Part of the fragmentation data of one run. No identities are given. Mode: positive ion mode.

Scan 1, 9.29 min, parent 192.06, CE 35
71.982 : 8;
109.885 : 17;
111.115 : 2;
129.005 : 10;
130.129 : 4;
137.905 : 3;
142.915 : 2;
146.969 : 27;
152.193 : 2;
155.070 : 3;
157.136 : 2;
162.028 : 21;
163.956 : 7;
168.811 : 36;
169.994 : 6;
170.800 : 3;
172.935 : 3;
181.015 : 5;
182.855 : 100

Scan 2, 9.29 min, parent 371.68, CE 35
155.961 : 2;
353.401 : 6;
354.408 : 3;
363.028 : 100;
363.834 : 5

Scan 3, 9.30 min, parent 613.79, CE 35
372.328 : 12;
381.155 : 20;
433.184 : 14;
440.408 : 12;
468.373 : 47;
499.509 : 58;
504.795 : 16;
520.650 : 25;
532.282 : 30;
543.354 : 17;
567.312 : 77;
568.364 : 41;
570.639 : 12;
575.186 : 13;
577.132 : 26;
578.563 : 28;
582.123 : 21;
583.179 : 61;
586.222 : 16;
590.192 : 67;
591.301 : 39;
594.768 : 34;
596.235 : 100;
597.723 : 46;
598.714 : 68;
599.756 : 21;
604.437 : 67;
605.663 : 26

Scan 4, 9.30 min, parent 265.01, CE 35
147.049 : 2;
223.888 : 100;
225.076 : 2;
230.140 : 2;
233.268 : 2;
235.286 : 4;
243.231 : 5;
244.228 : 4;
247.184 : 15;
249.830 : 3;
255.888 : 42;
256.711 : 7;
259.272 : 8

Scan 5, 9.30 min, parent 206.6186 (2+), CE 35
83.939 : 10;
109.982 : 5;
128.990 : 12;
130.057 : 4;
147.063 : 16;
175.155 : 2;
180.181 : 16;
189.122 : 46;
197.934 : 100;
198.659 : 9;
200.397 : 7;
248.123 : 6;
249.162 : 14;
257.192 : 5;
258.199 : 4;
266.198 : 22;
267.129 : 5;
275.317 : 6;
283.133 : 3;
284.144 : 50;
285.158 : 4;
312.238 : 4;
341.281 : 3

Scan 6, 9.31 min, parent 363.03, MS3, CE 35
129.112 : 5;
147.006 : 3;
225.850 : 6;
227.098 : 3;
239.389 : 2;
241.221 : 3;
250.210 : 21;
257.184 : 11;
258.139 : 11;
275.263 : 15;
276.281 : 3;
289.719 : 8;
299.083 : 4;
331.961 : 2;
336.943 : 5;
345.430 : 29;
346.228 : 2;
353.906 : 100;
354.786 : 20

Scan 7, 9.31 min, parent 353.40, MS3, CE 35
198.168 : 56;
207.340 : 8;
209.240 : 18;
216.033 : 6;
225.097 : 53;
226.196 : 10;
254.879 : 17;
258.001 : 12;
269.453 : 5;
289.644 : 20;
300.221 : 13;
306.650 : 13;
308.259 : 10;
312.238 : 7;
331.344 : 18;
332.788 : 5;
335.259 : 100;
337.529 : 3;
344.522 : 14;
345.959 : 28

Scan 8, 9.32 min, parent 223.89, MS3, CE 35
182.973 : 100;
200.876 : 26

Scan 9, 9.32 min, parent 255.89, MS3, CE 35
96.174 : 3;
133.061 : 3;
133.748 : 4;
147.162 : 2;
155.117 : 3;
156.134 : 4;
180.132 : 21;
194.389 : 19;
207.158 : 7;
225.771 : 7;
232.706 : 14;
234.083 : 4;
236.213 : 5;
238.246 : 13;
238.861 : 9;
240.540 : 14;
246.470 : 99;
247.165 : 100;
249.241 : 3

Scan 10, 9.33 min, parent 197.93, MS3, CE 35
83.918 : 15;
101.121 : 11;
110.125 : 8;
111.949 : 7;
128.828 : 8;
130.047 : 18;
147.113 : 28;
156.275 : 10;
158.587 : 3;
161.535 : 6;
166.967 : 12;
168.759 : 4;
175.326 : 32;
180.181 : 4;
184.177 : 4;
188.835 : 100;
189.588 : 55

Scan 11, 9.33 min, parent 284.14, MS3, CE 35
130.079 : 3;
147.076 : 20;
156.117 : 5;
209.119 : 5;
248.226 : 29;
249.084 : 48;
266.180 : 100;
267.161 : 8

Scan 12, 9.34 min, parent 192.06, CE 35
83.003 : 3;
84.083 : 2;
122.967 : 7;
129.041 : 11;
132.025 : 3;
137.824 : 3;
148.125 : 3;
150.910 : 4;
160.809 : 12;
165.018 : 4;
168.799 : 8;
170.993 : 16;
175.160 : 19;
177.801 : 34;
180.869 : 6;
182.883 : 100

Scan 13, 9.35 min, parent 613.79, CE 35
372.425 : 8;
446.398 : 9;
468.266 : 27;
499.338 : 32;
507.321 : 8;
542.990 : 13;
543.805 : 15;
549.480 : 12;
561.637 : 9;
566.434 : 9;
567.063 : 76;
568.039 : 63;
571.601 : 10;
576.131 : 10;
582.598 : 31;
583.552 : 9;
584.595 : 35;
589.207 : 11;
590.217 : 84;
590.868 : 55;
591.898 : 42;
595.339 : 61;
596.414 : 100;
597.319 : 24;
598.231 : 26;
604.319 : 34;
605.166 : 9;
605.940 : 9

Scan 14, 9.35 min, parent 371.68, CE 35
354.356 : 4;
363.014 : 100;
363.851 : 10

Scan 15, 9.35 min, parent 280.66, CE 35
129.985 : 3;
147.062 : 7;
245.311 : 2;
246.234 : 2;
248.761 : 3;
251.157 : 3;
254.054 : 2;
258.156 : 5;
263.031 : 18;
263.736 : 3;
264.942 : 2;
265.910 : 9;
268.959 : 3;
271.898 : 100;
272.804 : 7

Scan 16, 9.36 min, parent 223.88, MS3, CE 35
182.913 : 100;
200.895 : 24

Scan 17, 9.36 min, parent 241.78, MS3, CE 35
149.816 : 33;
183.183 : 67;
198.950 : 42;
205.115 : 45;
212.247 : 29;
223.451 : 44;
224.222 : 91;
226.623 : 100;
232.779 : 17;
233.616 : 49;
234.477 : 35

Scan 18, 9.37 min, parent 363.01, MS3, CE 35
147.070 : 2;
226.081 : 2;
239.330 : 3;
240.145 : 3;
250.220 : 17;
257.278 : 3;
258.175 : 10;
267.347 : 2;
275.226 : 7;
289.826 : 5;
296.377 : 3;
298.960 : 7;
332.523 : 2;
336.858 : 6;
341.095 : 2;
345.521 : 20;
354.001 : 100;
354.909 : 14

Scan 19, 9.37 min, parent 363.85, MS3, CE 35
128.935 : 3;
147.056 : 4;
206.567 : 3;
226.277 : 3;
227.104 : 3;
232.690 : 5;
235.193 : 2;
240.099 : 4;
241.614 : 3;
250.204 : 38;
257.222 : 8;
258.212 : 15;
275.216 : 9;
284.894 : 2;
286.121 : 4;
296.202 : 2;
307.955 : 6;
314.164 : 4;
336.785 : 9;
345.578 : 44;
346.388 : 9;
348.286 : 3;
354.392 : 100;
355.271 : 5;
359.520 : 3

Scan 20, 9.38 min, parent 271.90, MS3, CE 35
129.031 : 5;
146.960 : 3;
194.981 : 2;
198.300 : 8;
209.191 : 3;
213.267 : 3;
215.837 : 4;
221.530 : 3;
226.833 : 3;
227.734 : 3;
240.465 : 6;
241.164 : 12;
242.632 : 9;
245.279 : 6;
249.051 : 12;
249.754 : 7;
254.290 : 20;
258.056 : 4;
263.043 : 100;
263.758 : 11

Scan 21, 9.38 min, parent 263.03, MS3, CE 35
95.675 : 6;
130.039 : 10;
138.047 : 10;
184.678 : 12;
198.581 : 13;
205.298 : 11;
206.295 : 4;
218.780 : 17;
221.437 : 19;
222.955 : 19;
223.772 : 11;
240.112 : 17;
241.067 : 21;
246.159 : 21;
249.743 : 13;
254.212 : 100;
254.866 : 67

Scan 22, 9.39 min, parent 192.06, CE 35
71.943 : 4;
83.905 : 22;
85.897 : 2;
109.845 : 9;
112.137 : 10;
129.058 : 19;
129.940 : 9;
139.095 : 2;
144.185 : 14;
146.000 : 4;
148.022 : 19;
154.102 : 7;
155.203 : 10;
155.959 : 28;
163.857 : 19;
165.196 : 9;
168.888 : 21;
170.138 : 20;
170.910 : 7;
175.205 : 17;
178.157 : 9;
179.129 : 2;
183.044 : 100;
185.795 : 46

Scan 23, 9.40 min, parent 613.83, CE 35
433.715 : 16;
468.441 : 15;
499.413 : 23;
543.392 : 30;
548.919 : 12;
557.119 : 12;
567.081 : 100;
568.080 : 88;
574.608 : 15;
577.232 : 9;
578.401 : 9;
579.515 : 10;
582.643 : 27;
583.435 : 10;
584.146 : 15;
585.383 : 12;
590.562 : 71;
591.706 : 35;
592.488 : 14;
594.590 : 10;
595.390 : 24;
596.482 : 33;
597.671 : 47;
598.903 : 13;
599.646 : 21;
600.937 : 9;
601.795 : 21;
605.193 : 19

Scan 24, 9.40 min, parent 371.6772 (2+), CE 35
353.985 : 3;
363.010 : 100;
363.838 : 3

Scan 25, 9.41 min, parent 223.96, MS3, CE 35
182.938 : 100;
200.892 : 25

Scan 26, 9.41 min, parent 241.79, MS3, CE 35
168.581 : 12;
220.046 : 11;
223.929 : 100;
233.106 : 30

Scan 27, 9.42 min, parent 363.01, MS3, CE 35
129.001 : 5;
147.003 : 2;
226.243 : 4;
239.128 : 3;
250.222 : 25;
257.084 : 8;
258.154 : 9;
275.248 : 9;
280.875 : 2;
289.628 : 4;
290.283 : 2;
298.563 : 3;
299.164 : 3;
336.765 : 7;
345.096 : 18;
345.791 : 19;
354.037 : 100;
354.879 : 20

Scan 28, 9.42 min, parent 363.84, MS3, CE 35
129.017 : 5;
199.071 : 3;
225.167 : 2;
227.045 : 5;
234.171 : 3;
241.427 : 14;
250.180 : 50;
257.247 : 12;
258.261 : 12;
275.241 : 17;
278.062 : 5;
290.250 : 3;
295.952 : 6;
313.431 : 3;
314.253 : 7;
321.828 : 2;
327.753 : 3;
332.272 : 2;
336.697 : 20;
341.294 : 3;
345.819 : 33;
348.471 : 4;
353.342 : 3;
354.194 : 100;
354.843 : 37

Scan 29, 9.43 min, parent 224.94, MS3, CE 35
180.921 : 2;
182.895 : 12;
183.984 : 100;
201.733 : 30

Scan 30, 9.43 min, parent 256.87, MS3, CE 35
130.305 : 4;
171.937 : 4;
174.933 : 2;
186.152 : 5;
207.710 : 12;
209.246 : 3;
214.341 : 8;
219.632 : 12;
221.224 : 4;
222.294 : 9;
225.945 : 15;
228.054 : 6;
234.200 : 3;
234.847 : 25;
235.586 : 2;
242.434 : 2;
243.254 : 8;
247.974 : 100;
248.642 : 19;
250.935 : 13

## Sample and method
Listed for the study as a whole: food metagenome, blank sample
MS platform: LTQ-FT (Thermo Fisher Scientific)
Sample: food: Natto; organism: food metagenome
Title: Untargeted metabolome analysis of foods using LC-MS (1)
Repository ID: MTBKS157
